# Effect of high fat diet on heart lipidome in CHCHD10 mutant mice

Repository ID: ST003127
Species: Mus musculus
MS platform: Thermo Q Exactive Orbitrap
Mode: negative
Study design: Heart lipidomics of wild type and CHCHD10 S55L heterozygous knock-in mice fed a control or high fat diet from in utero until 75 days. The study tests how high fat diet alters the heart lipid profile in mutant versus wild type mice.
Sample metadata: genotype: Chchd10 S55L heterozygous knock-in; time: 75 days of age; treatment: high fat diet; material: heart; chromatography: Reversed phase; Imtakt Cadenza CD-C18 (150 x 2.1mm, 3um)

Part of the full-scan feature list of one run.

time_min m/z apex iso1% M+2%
7.80 390.870 4.5e4 - -
7.80 672.336 4.5e4 - -
7.80 607.172 4.5e4 - -
7.80 1082.528 4.4e4 - -
7.80 636.313 4.4e4 - -
7.80 232.932 4.4e4 - -
7.82 538.268 3.9e5 23 26
7.82 678.255 2.2e5 35 -
7.82 480.338 1.6e5 - -
7.82 581.261 1.4e5 32 -
7.82 606.256 1.3e5 38 37
7.82 601.272 1.0e5 17 -
7.82 650.223 8.6e4 29 -
7.82 567.391 7.7e4 - -
7.82 570.279 7.2e4 - -
7.82 634.882 7.0e4 - -
7.82 480.031 5.9e4 - -
7.82 610.373 5.1e4 - -
7.82 480.580 4.5e4 - -
7.82 689.225 4.4e4 - -
7.82 1065.994 4.4e4 - -
7.84 701.264 1.0e5 - -
7.84 746.244 9.1e4 - -
7.84 650.266 8.0e4 - -
7.84 555.390 7.9e4 - -
7.84 814.231 4.9e4 - -
7.84 736.243 4.6e4 - -
7.86 695.246 5.2e4 - -
7.88 506.325 1.6e5 27 -
7.88 872.531 6.0e4 46 -
7.90 514.167 6.8e4 30 -
7.92 327.233 5.3e5 23 -
7.96 933.536 5.6e4 41 32
7.96 463.290 4.7e4 48 -
7.98 708.447 5.4e4 45 -
8.00 581.407 4.7e4 30 -
8.04 552.368 5.8e4 39 -
8.06 691.339 6.9e4 34 -
8.08 649.367 5.5e5 37 7
8.08 606.379 8.4e4 32 -
